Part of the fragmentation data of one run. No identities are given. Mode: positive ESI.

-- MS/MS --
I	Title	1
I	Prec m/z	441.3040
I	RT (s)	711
# m/z (Th);Intensity
121.0621;8
214.2166;23
221.1206;7
245.0773;7
371.2351;8
373.1504;7
399.1230;8
438.2348;27
439.2310;8
441.2975;100

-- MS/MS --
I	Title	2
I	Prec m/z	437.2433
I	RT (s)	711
# m/z (Th);Intensity
149.0222;100
213.9052;70
221.7690;61
259.0989;58
272.2090;58
273.1782;70
348.1555;62
393.1553;73
430.2715;65
435.2112;66

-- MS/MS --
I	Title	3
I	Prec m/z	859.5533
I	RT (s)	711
# m/z (Th);Intensity
198.9700;48
226.9496;67
242.9297;45
295.1939;45
327.2763;47
420.9008;46
430.9156;62
791.4880;74
792.4807;100
856.5748;57

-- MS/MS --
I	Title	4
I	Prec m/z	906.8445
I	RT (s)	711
# m/z (Th);Intensity
158.9738;14
226.9508;100
362.9216;15
490.3612;15
634.8771;26
702.8628;16
770.8455;22
903.5652;32
903.7379;20
904.5635;15

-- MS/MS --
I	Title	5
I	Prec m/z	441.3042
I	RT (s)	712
# m/z (Th);Intensity
226.9517;7
234.2207;11
287.1580;7
315.1688;11
359.2162;7
438.2372;27
438.7878;8
439.2993;8
439.3370;15
441.2978;100

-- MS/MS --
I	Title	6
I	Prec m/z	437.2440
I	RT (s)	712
# m/z (Th);Intensity
149.1413;57
153.0938;49
165.0134;100
165.9732;57
187.9521;51
249.9889;49
307.1230;50
321.1575;49
354.0423;49
367.0798;50

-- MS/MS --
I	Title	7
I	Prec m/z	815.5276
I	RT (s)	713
# m/z (Th);Intensity
158.9639;18
160.8584;12
226.9508;21
270.9781;22
330.2419;12
542.3337;12
610.9167;14
650.4407;14
728.4875;14
815.5184;100

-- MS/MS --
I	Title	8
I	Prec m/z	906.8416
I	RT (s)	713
# m/z (Th);Intensity
158.9619;16
202.9903;8
226.9512;100
430.9191;22
566.8859;10
634.8752;11
702.8639;12
903.5693;27
904.5845;21
904.7340;13

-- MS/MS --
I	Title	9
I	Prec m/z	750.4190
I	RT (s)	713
# m/z (Th);Intensity
150.0588;10
488.3544;10
539.1782;10
578.5220;10
683.4349;15
709.3833;100
710.3792;63
711.3796;76
712.3797;15
748.4872;10

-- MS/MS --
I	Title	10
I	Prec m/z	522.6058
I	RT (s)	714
# m/z (Th);Intensity
108.0927;95
133.0872;96
215.1229;84
298.3418;84
313.1525;91
382.1976;85
455.3126;89
456.3371;93
503.3055;100
520.7872;95

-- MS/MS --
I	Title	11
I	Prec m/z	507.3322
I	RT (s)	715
# m/z (Th);Intensity
260.1274;10
304.9746;15
381.1865;12
386.2691;10
437.2346;32
438.2422;13
469.3174;12
505.3076;16
505.5154;14
507.3276;100

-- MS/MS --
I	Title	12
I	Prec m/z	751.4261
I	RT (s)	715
# m/z (Th);Intensity
325.0692;13
537.9301;12
653.3091;13
683.4263;11
693.3394;13
709.3802;100
710.3837;73
711.3807;60
712.3788;29
749.5289;13

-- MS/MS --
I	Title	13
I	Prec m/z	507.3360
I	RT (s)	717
# m/z (Th);Intensity
46.0253;55
110.0917;57
155.0839;71
164.1137;53
230.1102;60
311.1729;54
437.2379;91
438.2440;85
439.2544;100
441.2903;76

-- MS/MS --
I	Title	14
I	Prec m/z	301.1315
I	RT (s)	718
# m/z (Th);Intensity
56.9789;84
133.0845;83
141.1141;88
149.8461;84
158.0312;81
246.1020;100
261.1000;64
271.0666;78
282.9944;78
299.1110;98

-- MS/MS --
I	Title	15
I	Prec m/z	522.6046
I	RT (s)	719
# m/z (Th);Intensity
271.3287;78
271.9190;71
455.2999;80
485.2878;81
497.2430;76
498.8993;100
504.2956;76
507.4101;80
513.6229;81
519.3663;78

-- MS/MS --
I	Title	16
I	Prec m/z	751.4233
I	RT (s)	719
# m/z (Th);Intensity
391.3856;8
683.4265;8
693.3505;13
694.3525;13
709.3766;100
710.3849;52
711.3763;56
712.3794;14
712.7228;10
713.3762;8

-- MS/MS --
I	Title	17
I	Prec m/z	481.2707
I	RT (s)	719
# m/z (Th);Intensity
127.1455;18
239.9577;18
290.1924;19
335.8320;17
342.3020;19
344.1044;17
351.4063;17
441.2933;100
442.2937;34
474.3098;21

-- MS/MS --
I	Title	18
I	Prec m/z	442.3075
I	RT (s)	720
# m/z (Th);Intensity
115.1504;76
131.0314;65
211.0938;68
215.1107;72
254.2875;65
316.1234;88
357.2224;65
399.2168;65
439.2364;100
440.3445;65

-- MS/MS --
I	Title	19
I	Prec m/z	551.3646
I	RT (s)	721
# m/z (Th);Intensity
75.0019;50
209.0376;38
230.2442;37
243.1177;40
359.2180;37
421.9812;39
481.2576;100
504.3177;41
548.3570;62
549.3294;54

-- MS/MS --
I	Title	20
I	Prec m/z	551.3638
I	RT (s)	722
# m/z (Th);Intensity
226.9470;73
283.2615;61
298.3061;78
481.2592;100
483.2594;68
485.2735;58
519.3417;57
548.3563;56
549.3004;78
549.4730;73

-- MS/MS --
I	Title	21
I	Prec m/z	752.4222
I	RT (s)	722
# m/z (Th);Intensity
226.9510;16
565.4875;12
683.4224;12
693.3364;14
709.3729;100
710.3792;79
711.3762;66
712.3776;25
713.3759;18
749.3638;14

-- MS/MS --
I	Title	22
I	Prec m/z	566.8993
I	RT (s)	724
# m/z (Th);Intensity
98.9918;18
111.9887;17
158.9646;34
226.9493;79
294.9354;70
362.9267;100
430.9086;69
431.9104;25
458.2238;17
564.6093;45

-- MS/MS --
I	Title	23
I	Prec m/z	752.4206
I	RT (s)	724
# m/z (Th);Intensity
195.0040;25
226.9502;15
684.4379;14
693.3526;17
705.4815;13
709.3755;100
710.3790;76
711.3739;59
712.3723;22
750.5073;14

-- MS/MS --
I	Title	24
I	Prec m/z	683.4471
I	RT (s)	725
# m/z (Th);Intensity
122.0992;54
261.1288;46
296.2634;44
613.3372;75
614.3478;100
662.3652;54
663.2820;42
681.4111;64
681.4834;46
681.5722;61

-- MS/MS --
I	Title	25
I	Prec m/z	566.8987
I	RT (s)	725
# m/z (Th);Intensity
158.9626;56
226.9501;59
294.9342;29
362.9258;100
363.9320;20
430.9141;60
545.2955;20
564.6042;53
565.3233;23
565.3748;29

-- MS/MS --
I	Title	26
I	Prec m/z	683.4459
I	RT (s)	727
# m/z (Th);Intensity
331.1664;38
339.1837;41
362.9226;37
378.9128;40
471.9423;36
611.9714;43
632.8284;52
637.5671;41
649.7930;42
681.5546;100

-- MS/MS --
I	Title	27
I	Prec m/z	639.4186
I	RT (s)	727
# m/z (Th);Intensity
158.9630;57
226.9607;54
310.3109;74
569.3120;87
570.3097;65
593.5934;54
617.9019;54
637.3597;100
637.3959;54
637.5323;76

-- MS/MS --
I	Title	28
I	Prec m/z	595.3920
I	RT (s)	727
# m/z (Th);Intensity
133.0455;40
166.0108;35
226.9542;39
251.1308;41
525.2847;100
526.2946;38
547.2720;51
593.0666;39
593.3721;44
593.7548;42

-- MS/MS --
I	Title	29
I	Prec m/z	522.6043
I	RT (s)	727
# m/z (Th);Intensity
285.1304;22
320.8706;24
386.9919;24
391.2857;23
427.6857;22
455.2425;24
455.3189;23
503.2976;31
520.3589;27
522.5982;100

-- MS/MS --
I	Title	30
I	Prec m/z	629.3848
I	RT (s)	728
# m/z (Th);Intensity
317.0760;76
341.3533;79
423.3114;86
476.7140;77
497.3147;83
541.2805;79
541.3453;92
545.5289;89
625.4534;85
627.3577;100

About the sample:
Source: Pseudomonas
Acquired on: maXis
Preparation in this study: Bacterial cultures extracted with ethyl acetate or methanol; LC-MS on a maXis qTOF.
Study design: Pseudomonas isolates from human cystic fibrosis lungs were cultured and extracted with ethyl acetate or methanol for metabolomics. Controls are solvent or medium blanks. The design compares extraction solvents across isolates.
Extract: ethyl acetate
Title: Pseudomonas Isolates HumanLung CF
